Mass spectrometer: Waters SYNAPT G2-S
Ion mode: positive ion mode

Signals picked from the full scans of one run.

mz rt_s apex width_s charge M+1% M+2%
403.322 805 4.8e2 2 - - -
350.254 805 4.7e2 4 - - -
551.509 805 4.6e2 5 - - -
479.371 805 4.5e2 5 - - -
899.691 805 4.2e2 2 1 74 -
985.725 805 4.1e2 3 - - -
449.383 805 3.5e2 6 - - -
869.720 805 3.0e2 4 - - -
466.410 805 2.8e2 6 - - -
791.603 805 2.4e2 1 - - -
654.552 805 5.3e2 25 - - -
814.567 805 4.7e2 4 - - -
739.627 805 3.9e2 6 - - -
961.770 805 3.6e2 3 - - -
935.731 805 3.6e2 6 - - -
343.294 805 3.2e2 3 - - -
973.694 805 3.0e2 4 - - -
236.168 805 2.6e2 4 - - -
799.571 805 2.4e2 3 - - -
922.770 805 2.3e2 2 - - -
746.568 806 5.0e2 2 - - -
788.590 806 4.1e2 5 - - -
443.335 806 3.9e2 7 - - -
399.251 806 3.8e2 12 - - -
887.729 806 3.4e2 4 - - -
643.569 806 3.3e2 2 - - -
843.607 806 3.2e2 6 - - -
633.504 806 3.2e2 3 - - -
429.321 806 3.1e2 7 - - -
584.479 806 3.0e2 2 - - -
342.309 806 3.0e2 4 - - -
710.592 806 2.6e2 2 - - -
945.783 806 4.9e2 8 1 79 -
937.584 806 4.8e2 3 - - -
632.556 806 3.8e2 2 - - -
773.525 806 3.6e2 2 - - -
730.561 806 3.0e2 4 - - -
133.086 806 2.9e2 4 - - -
908.702 806 2.3e2 3 - - -
796.621 806 2.2e2 2 - - -
